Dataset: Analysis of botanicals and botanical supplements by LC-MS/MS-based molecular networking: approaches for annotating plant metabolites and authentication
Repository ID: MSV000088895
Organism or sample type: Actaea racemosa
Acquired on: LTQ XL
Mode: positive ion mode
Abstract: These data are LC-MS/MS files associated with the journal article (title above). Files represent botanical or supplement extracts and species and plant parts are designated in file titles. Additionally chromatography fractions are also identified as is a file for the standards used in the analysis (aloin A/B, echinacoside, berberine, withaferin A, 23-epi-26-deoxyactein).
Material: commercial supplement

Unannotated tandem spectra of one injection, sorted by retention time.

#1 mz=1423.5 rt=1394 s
623.5:3 683.5:15 684.5:14 701.7:6 702.6:7 743.5:22 744.5:19 761.6:97 762.5:100 763.1:2

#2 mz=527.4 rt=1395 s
225.0:7 376.6:11 377.4:8 393.2:8 394.4:12 395.4:6 411.4:69 412.4:18 466.8:9 467.5:16 495.4:13 497.4:10 509.4:26 527.4:100

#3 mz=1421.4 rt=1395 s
681.6:21 683.8:22 700.5:25 701.5:57 702.6:60 741.5:51 742.5:61 759.5:100 760.5:71 1077.8:22 1290.2:23 1397.9:39 1404.4:30 1416.9:64

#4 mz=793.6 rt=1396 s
582.6:20 583.5:24 600.4:27 601.5:29 683.6:19 715.7:33 720.6:74 721.5:27 732.6:53 733.6:100 734.6:18 761.5:26 770.4:24 784.0:19

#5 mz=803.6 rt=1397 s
622.5:12 640.5:10 641.6:9 683.5:9 697.4:10 725.5:20 742.4:11 743.5:95 745.5:22 757.4:25 784.7:33 785.5:100 793.9:9 803.6:14

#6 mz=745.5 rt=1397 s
613.5:3 624.5:3 625.5:1 627.5:2 667.6:3 683.8:13 684.5:100 685.5:90 686.6:8 687.5:4 699.5:2 726.5:2 727.5:31 728.5:2

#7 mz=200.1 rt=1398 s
131.9:6 144.0:3 146.0:5 157.0:5 158.0:100 167.0:1 172.0:43 173.1:4 182.0:27 183.0:2 185.0:2 200.2:5

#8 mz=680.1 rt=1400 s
487.5:24 488.5:22 505.4:24 563.8:16 619.3:100 620.5:45 647.2:14 648.7:36 661.6:60 662.5:48 664.5:17 665.5:26 668.0:19 680.2:18

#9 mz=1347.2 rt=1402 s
623.5:16 624.4:12 625.4:5 626.4:4 683.5:100 684.5:70 685.5:97 686.6:84 687.7:2 1312.7:5 1317.1:7 1326.0:3 1331.9:2 1335.0:2

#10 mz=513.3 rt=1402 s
257.2:8 339.4:8 363.2:25 381.4:61 395.5:7 399.4:21 417.3:20 435.3:100 452.4:21 453.5:91 477.4:7 494.6:15 495.5:61 504.1:6

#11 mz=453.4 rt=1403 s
247.1:15 319.3:6 337.4:16 339.4:7 351.3:19 365.3:11 381.3:11 383.4:8 407.4:7 417.4:21 421.4:11 425.5:13 434.4:7 435.5:100

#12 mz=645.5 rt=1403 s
381.3:13 399.4:14 417.4:48 435.4:86 452.8:6 453.5:54 477.5:14 495.5:73 513.3:43 531.4:54 567.4:33 585.4:100 626.7:7 627.4:34

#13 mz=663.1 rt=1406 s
399.3:21 435.4:19 453.6:20 471.5:21 531.5:14 549.4:15 585.6:14 601.9:19 603.4:100 639.6:12 640.6:22 641.5:32 644.4:31 645.5:46

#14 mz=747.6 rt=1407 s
614.5:5 633.5:6 641.4:6 659.3:5 668.6:6 685.5:12 686.6:70 687.5:80 688.5:21 689.5:9 701.5:100 724.1:5 728.6:75 729.5:36

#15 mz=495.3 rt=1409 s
291.4:6 307.2:6 309.3:10 351.3:14 363.4:9 381.4:11 399.4:6 417.4:29 435.4:100 437.5:7 463.4:9 477.5:37 495.0:6 495.6:5

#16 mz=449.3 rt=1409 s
291.2:11 319.4:16 321.4:18 335.4:16 337.2:13 343.3:11 347.4:18 361.3:12 377.3:11 389.3:15 391.3:39 413.4:19 417.2:37 431.4:100

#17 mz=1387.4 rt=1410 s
625.5:17 663.5:30 664.4:23 685.4:19 686.5:67 723.4:100 724.5:69 725.7:15 726.4:15 1048.2:24 1054.2:30 1175.0:25 1268.0:16 1327.9:19

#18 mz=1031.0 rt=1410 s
639.5:5 685.5:51 692.5:100 699.5:48 700.5:1 930.7:1 1014.6:1

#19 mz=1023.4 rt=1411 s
643.5:50 684.3:75 685.5:100 686.5:36 691.7:41 692.6:19 699.2:13 705.7:40 706.4:27 725.5:33 726.5:25 907.0:24 963.9:22 1015.2:20

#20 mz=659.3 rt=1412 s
407.3:15 431.5:34 449.4:64 467.4:28 509.4:14 527.4:14 543.4:54 544.4:17 581.5:12 599.5:21 617.3:100 640.4:32 641.5:29 659.6:24

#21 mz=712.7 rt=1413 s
639.4:2 653.5:1 663.6:3 664.8:2 665.5:29 666.5:7 699.5:100 700.4:26 701.5:1

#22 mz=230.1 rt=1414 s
161.9:6 174.1:1 176.1:1 188.0:100 197.1:1 202.0:23 212.1:13 215.1:2 230.2:2

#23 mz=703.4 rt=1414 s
571.5:2 621.5:1 624.4:2 625.4:7 639.6:4 640.6:6 641.5:9 642.5:75 643.5:31 644.6:2 645.5:5 649.6:1 685.5:100 686.5:2

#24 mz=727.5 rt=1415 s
492.5:3 659.6:1 665.8:17 666.5:100 667.5:47 668.5:1

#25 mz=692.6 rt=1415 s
507.5:1 567.5:2 593.4:1 621.5:2 625.5:10 626.5:7 639.4:47 640.6:8 659.6:2 660.5:1 683.6:3 685.5:100 686.5:18

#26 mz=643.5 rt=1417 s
451.4:6 479.6:3 493.4:11 494.5:4 511.4:25 512.4:7 527.3:8 553.5:4 583.4:6 613.4:18 614.4:6 625.4:36 626.4:11 643.6:100

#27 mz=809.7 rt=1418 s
629.5:100 630.6:34 647.5:29 648.6:10 689.5:3 719.5:10 720.6:3 741.5:3 748.8:3 749.5:8 750.5:9 791.0:3 791.7:4 809.7:7

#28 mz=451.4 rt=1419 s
255.3:10 293.4:9 319.3:14 321.3:44 377.4:11 379.3:10 381.3:12 391.3:10 393.3:21 405.4:9 415.4:27 423.5:9 432.3:12 433.4:100

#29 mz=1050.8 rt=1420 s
649.4:8 675.2:8 699.5:40 700.6:25 701.6:56 702.5:27 703.5:26 704.5:10 710.4:8 711.4:65 712.3:100 721.4:23 722.5:12 725.5:19

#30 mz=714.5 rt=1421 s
441.3:3 641.5:3 653.5:52 654.6:30 665.5:59 666.5:51 667.5:22 668.6:4 685.6:2 699.4:69 700.6:93 701.5:100 702.5:52 703.5:18
